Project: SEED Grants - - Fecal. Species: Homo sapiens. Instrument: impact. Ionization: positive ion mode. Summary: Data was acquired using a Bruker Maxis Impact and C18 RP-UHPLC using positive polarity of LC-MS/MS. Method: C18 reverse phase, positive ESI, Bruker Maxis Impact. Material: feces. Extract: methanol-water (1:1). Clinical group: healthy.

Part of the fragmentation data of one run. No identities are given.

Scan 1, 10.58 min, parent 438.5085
436.399 <61> 438.508 <100>

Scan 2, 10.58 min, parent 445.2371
179.069 <7> 259.036 <6> 315.100 <7> 333.108 <5> 389.174 <8> 390.178 <3> 443.338 <100> 445.237 <19>

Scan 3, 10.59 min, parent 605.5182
117.092 <44> 313.203 <58> 331.213 <39> 351.228 <50> 380.252 <84> 380.753 <41> 389.256 <95> 409.272 <78> 409.774 <49> 438.294 <100> 447.296 <96> 467.311 <74> 467.815 <40> 496.337 <44> 505.342 <59> 525.357 <41> 603.465 <36> 605.516 <38>

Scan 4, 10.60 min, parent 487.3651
100.112 <25> 119.008 <31> 133.026 <23> 147.039 <7> 158.966 <4> 226.957 <3> 411.329 <7> 484.438 <4> 485.363 <69> 485.445 <3> 487.365 <100>

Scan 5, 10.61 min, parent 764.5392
117.094 <1> 233.178 <1> 380.250 <1> 409.271 <2> 438.296 <1> 467.316 <2> 496.331 <2> 525.355 <2> 609.419 <1> 621.427 <1> 744.852 <16> 745.190 <23> 745.525 <14> 745.858 <6> 746.195 <3> 761.578 <1> 762.533 <1> 764.538 <100>

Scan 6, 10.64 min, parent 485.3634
100.114 <30> 104.994 <14> 119.009 <44> 133.025 <21> 217.087 <6> 411.325 <12> 425.342 <7> 483.438 <16> 485.362 <100>

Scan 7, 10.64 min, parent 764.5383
117.090 <1> 226.950 <1> 409.276 <1> 438.294 <1> 467.314 <1> 496.336 <2> 525.364 <1> 525.858 <1> 744.857 <12> 745.072 <1> 745.192 <17> 745.525 <11> 745.863 <4> 746.202 <1> 761.543 <1> 762.122 <1> 762.573 <1> 764.537 <100>

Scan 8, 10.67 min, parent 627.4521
186.125 <27> 226.951 <27> 317.176 <87> 351.228 <27> 380.251 <33> 389.257 <63> 409.272 <77> 438.295 <40> 447.297 <66> 467.313 <57> 467.812 <33> 496.336 <33> 505.341 <56> 525.356 <31> 563.384 <61> 621.422 <57> 624.038 <41> 625.506 <100>

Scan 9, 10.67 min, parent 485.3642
100.112 <17> 104.993 <16> 119.008 <63> 158.965 <5> 226.954 <6> 411.322 <12> 483.435 <18> 485.365 <100>

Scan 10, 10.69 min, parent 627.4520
117.093 <33> 317.174 <100> 380.249 <47> 389.256 <76> 409.273 <57> 409.775 <28> 438.293 <59> 438.795 <41> 447.299 <79> 467.314 <46> 496.339 <28> 496.838 <29> 505.340 <79> 525.362 <38> 563.384 <55> 621.427 <81> 622.430 <38> 625.511 <87>

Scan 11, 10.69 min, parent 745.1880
164.923 <1> 226.952 <1> 265.965 <1> 380.249 <1> 438.298 <2> 467.322 <1> 496.333 <1> 554.382 <1> 628.766 <1> 629.432 <1> 699.503 <1> 701.510 <1> 737.504 <1> 742.111 <1> 742.525 <1> 743.528 <1> 743.596 <1> 745.190 <100>

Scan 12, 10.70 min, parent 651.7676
337.108 <100> 338.113 <20> 339.112 <4> 628.434 <3> 628.768 <85> 629.103 <93> 629.437 <56> 629.773 <27> 630.108 <8>

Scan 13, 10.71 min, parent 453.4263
187.040 <1> 436.404 <1> 437.396 <1> 450.312 <1> 450.350 <1> 450.415 <16> 451.266 <1> 451.418 <8> 453.426 <100>

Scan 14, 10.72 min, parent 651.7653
337.108 <100> 338.112 <19> 608.430 <4> 628.768 <78> 629.104 <78> 629.438 <53> 629.770 <21> 630.107 <9>

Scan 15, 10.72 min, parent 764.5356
226.955 <1> 342.229 <1> 389.256 <1> 409.270 <1> 438.298 <1> 447.300 <1> 467.311 <1> 467.814 <1> 496.338 <1> 554.376 <1> 583.399 <1> 629.099 <1> 737.510 <1> 744.855 <3> 745.189 <2> 745.528 <1> 745.852 <1> 764.538 <100>

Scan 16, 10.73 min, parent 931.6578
157.124 <1> 175.134 <1> 389.257 <1> 447.297 <1> 505.340 <1> 563.380 <1> 621.424 <1> 679.472 <1> 737.516 <1> 795.550 <1> 931.658 <100>

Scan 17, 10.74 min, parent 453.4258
450.414 <10> 451.270 <1> 451.413 <6> 453.426 <100>

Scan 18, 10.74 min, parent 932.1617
737.510 <1> 795.547 <1> 853.595 <1> 930.654 <1> 932.159 <100>

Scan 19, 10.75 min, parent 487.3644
100.111 <10> 484.448 <5> 485.321 <4> 485.363 <4> 487.367 <100>

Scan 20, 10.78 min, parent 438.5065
436.400 <69> 438.508 <100>

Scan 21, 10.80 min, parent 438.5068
436.281 <2> 436.400 <72> 438.508 <100>

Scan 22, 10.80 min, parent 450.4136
158.963 <3> 436.400 <3> 448.394 <10> 450.415 <100>

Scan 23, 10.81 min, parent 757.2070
117.090 <26> 186.127 <32> 380.252 <70> 389.259 <31> 409.272 <71> 409.773 <31> 438.295 <100> 438.786 <39> 447.296 <51> 467.313 <79> 467.815 <42> 496.336 <81> 496.837 <46> 525.359 <72> 525.856 <34> 554.370 <56> 554.881 <28> 583.398 <48>

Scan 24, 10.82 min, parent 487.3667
100.114 <9> 158.965 <4> 484.442 <4> 485.312 <3> 485.374 <4> 487.365 <100>

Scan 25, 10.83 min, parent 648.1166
164.921 <7> 317.182 <3> 337.108 <76> 338.114 <13> 628.770 <14> 629.103 <17> 629.435 <8> 629.775 <5> 645.474 <4> 645.511 <5> 646.404 <3> 646.509 <5> 648.112 <100>

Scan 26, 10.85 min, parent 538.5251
252.271 <14> 264.271 <100> 265.274 <20> 282.282 <18> 283.285 <5> 536.616 <4>

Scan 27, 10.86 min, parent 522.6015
252.271 <2> 256.263 <1> 264.271 <14> 265.274 <2> 270.285 <1> 270.318 <2> 271.320 <1> 282.280 <2> 284.294 <1> 504.460 <1> 505.468 <1> 506.537 <1> 508.518 <1> 520.442 <2> 522.602 <100>

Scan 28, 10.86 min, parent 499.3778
70.066 <8> 86.096 <4> 90.978 <21> 112.087 <20> 129.987 <6> 133.024 <75> 147.041 <9> 151.036 <4> 158.966 <27> 226.955 <22> 365.139 <5> 386.383 <8> 411.291 <4> 411.326 <9> 412.336 <5> 497.325 <9> 497.453 <20> 499.377 <100>

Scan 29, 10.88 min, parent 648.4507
337.108 <14> 338.110 <2> 389.252 <1> 409.275 <1> 438.296 <1> 447.297 <1> 467.314 <1> 496.337 <1> 505.342 <1> 563.380 <1> 621.427 <1> 628.767 <4> 629.102 <3> 629.437 <1> 629.770 <1> 648.450 <100>

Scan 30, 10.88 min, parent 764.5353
226.955 <1> 380.250 <1> 409.274 <1> 409.771 <1> 438.292 <1> 447.297 <1> 467.314 <1> 467.816 <1> 496.336 <1> 505.341 <1> 525.359 <1> 554.378 <1> 583.403 <1> 737.509 <1> 764.536 <100>

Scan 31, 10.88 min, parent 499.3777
70.066 <9> 90.977 <10> 112.088 <22> 119.009 <7> 133.024 <72> 134.027 <5> 158.965 <24> 226.953 <16> 261.114 <3> 365.138 <4> 386.382 <12> 411.327 <9> 412.324 <3> 497.324 <6> 497.456 <19> 499.379 <100>

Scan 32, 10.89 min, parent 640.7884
117.092 <5> 175.133 <8> 186.125 <6> 371.242 <5> 380.250 <12> 389.256 <12> 409.274 <16> 438.292 <15> 438.798 <8> 447.295 <11> 467.316 <13> 467.817 <5> 496.337 <8> 505.338 <6> 638.099 <81> 638.435 <100> 638.767 <49> 639.105 <23>

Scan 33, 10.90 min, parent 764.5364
380.252 <1> 409.272 <1> 438.293 <1> 438.795 <1> 467.316 <1> 496.338 <1> 496.838 <1> 499.379 <1> 525.360 <1> 554.380 <1> 737.504 <1> 764.537 <100>

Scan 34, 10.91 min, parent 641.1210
117.092 <11> 380.250 <18> 389.253 <18> 409.271 <22> 409.776 <10> 438.295 <24> 438.794 <11> 447.297 <23> 467.313 <20> 467.817 <10> 496.338 <14> 505.340 <11> 525.355 <10> 563.383 <11> 638.098 <100> 638.435 <80> 638.769 <60> 639.107 <30>

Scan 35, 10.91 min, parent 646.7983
175.134 <5> 337.107 <100> 338.112 <7> 380.247 <5> 409.271 <13> 438.291 <8> 447.298 <13> 467.314 <9> 467.815 <6> 496.335 <7> 496.837 <5> 505.339 <9> 563.379 <7> 621.426 <11> 628.768 <7> 629.104 <8> 643.497 <7> 644.518 <5>

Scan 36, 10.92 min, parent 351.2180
90.977 <6> 333.206 <7> 349.195 <26> 351.217 <100>

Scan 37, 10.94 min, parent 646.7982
313.200 <9> 331.211 <7> 337.108 <100> 338.107 <7> 351.230 <9> 380.251 <8> 389.257 <14> 409.273 <14> 409.773 <10> 438.292 <13> 447.297 <19> 467.312 <14> 467.815 <7> 505.340 <16> 525.356 <7> 563.384 <14> 621.426 <14>

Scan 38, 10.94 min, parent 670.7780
648.116 <90> 648.451 <100> 648.785 <70> 649.119 <33> 649.453 <11> 649.789 <3>

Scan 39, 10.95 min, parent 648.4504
337.108 <3> 447.297 <1> 648.450 <100>

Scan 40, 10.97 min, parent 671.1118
648.116 <87> 648.450 <100> 648.784 <65> 649.119 <31> 649.453 <11> 649.785 <4>

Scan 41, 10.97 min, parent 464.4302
90.977 <2> 135.002 <1> 158.965 <2> 203.068 <1> 226.954 <1> 461.287 <1> 462.414 <7> 464.430 <100>

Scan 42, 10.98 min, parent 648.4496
337.108 <2> 648.449 <100>

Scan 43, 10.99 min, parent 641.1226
117.092 <46> 175.135 <37> 371.243 <37> 380.249 <81> 389.255 <72> 409.271 <78> 409.772 <41> 438.292 <77> 438.794 <51> 447.297 <80> 467.315 <84> 467.816 <44> 496.334 <75> 505.340 <52> 525.354 <46> 638.101 <94> 638.436 <100> 638.769 <57>

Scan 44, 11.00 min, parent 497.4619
70.067 <40> 90.977 <59> 104.994 <6> 112.087 <62> 113.091 <9> 158.966 <100> 226.954 <80> 261.115 <11> 365.144 <10> 386.384 <24> 387.382 <6> 442.410 <32> 443.417 <10> 494.470 <15> 495.465 <8>

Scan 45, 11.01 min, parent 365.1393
90.977 <18> 105.036 <3> 129.988 <2> 158.965 <13> 163.075 <2> 226.953 <6> 243.099 <6> 349.205 <2> 363.181 <3> 363.213 <2> 365.140 <100>

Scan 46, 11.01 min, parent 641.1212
117.091 <49> 313.202 <36> 351.228 <48> 371.243 <39> 380.250 <54> 380.753 <37> 389.254 <84> 409.270 <98> 409.771 <46> 438.292 <100> 438.795 <49> 447.296 <86> 467.314 <89> 467.817 <45> 496.336 <70> 505.338 <47> 525.357 <49> 638.101 <43>

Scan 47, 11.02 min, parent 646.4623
117.090 <38> 313.201 <44> 331.212 <41> 337.107 <100> 351.226 <44> 380.248 <67> 389.254 <97> 409.270 <79> 438.292 <69> 447.297 <95> 467.313 <72> 467.812 <45> 496.334 <65> 496.834 <44> 505.340 <82> 554.379 <40> 563.380 <96> 621.423 <94>

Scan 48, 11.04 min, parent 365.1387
90.977 <25> 105.034 <3> 158.965 <17> 161.022 <2> 226.951 <5> 243.100 <5> 244.101 <2> 363.182 <1> 363.216 <2> 365.139 <100>

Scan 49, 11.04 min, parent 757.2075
117.091 <42> 186.125 <28> 226.954 <23> 380.251 <43> 389.256 <28> 409.272 <66> 409.769 <28> 438.294 <100> 438.794 <33> 447.298 <45> 467.313 <76> 467.815 <37> 496.334 <64> 505.337 <25> 525.355 <66> 525.861 <25> 554.378 <48> 583.398 <39>

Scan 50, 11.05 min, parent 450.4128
90.976 <6> 107.968 <3> 158.965 <4> 447.290 <6> 448.294 <3> 448.396 <10> 450.415 <100>

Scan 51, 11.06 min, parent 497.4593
70.067 <18> 90.977 <47> 112.087 <53> 158.965 <75> 226.953 <60> 386.382 <23> 387.390 <11> 424.397 <8> 425.385 <9> 442.409 <55> 443.414 <16> 465.428 <11> 476.434 <7> 494.458 <18> 494.571 <14> 495.435 <6> 495.463 <9> 497.452 <100>

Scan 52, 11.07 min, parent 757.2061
117.091 <27> 186.126 <32> 380.253 <48> 389.255 <37> 409.273 <74> 409.773 <32> 438.294 <100> 438.795 <37> 447.298 <44> 467.317 <73> 467.815 <46> 496.333 <63> 496.835 <35> 525.359 <52> 525.862 <28> 554.377 <38> 554.885 <29> 583.400 <30>

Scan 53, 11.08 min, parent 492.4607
158.964 <3> 226.956 <4> 489.364 <7> 489.441 <4> 490.403 <7> 490.447 <9> 492.460 <100>

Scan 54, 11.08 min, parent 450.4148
90.977 <4> 107.966 <4> 158.964 <4> 177.047 <3> 447.292 <4> 448.395 <5> 450.413 <100>

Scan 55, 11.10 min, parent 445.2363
179.067 <3> 259.036 <8> 315.099 <5> 333.107 <3> 389.172 <7> 443.339 <100> 445.235 <18>

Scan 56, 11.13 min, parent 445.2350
179.068 <5> 259.034 <7> 315.099 <9> 333.113 <5> 389.172 <8> 443.338 <100> 445.234 <21>

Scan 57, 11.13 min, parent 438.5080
284.297 <3> 436.278 <3> 436.398 <100> 436.455 <3> 438.507 <77>

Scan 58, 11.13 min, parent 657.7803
117.089 <7> 175.135 <6> 317.174 <45> 318.176 <11> 351.227 <7> 380.248 <16> 409.273 <9> 438.292 <12> 438.789 <9> 447.293 <10> 467.316 <10> 496.335 <12> 496.839 <7> 654.509 <7> 654.546 <10> 655.488 <7> 655.536 <12> 657.781 <100>

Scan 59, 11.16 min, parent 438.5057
284.296 <4> 436.328 <4> 436.397 <100> 436.455 <4> 438.507 <65>

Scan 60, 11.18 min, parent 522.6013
270.318 <3> 504.460 <6> 505.460 <3> 506.467 <1> 520.338 <1> 520.455 <1> 522.602 <100>
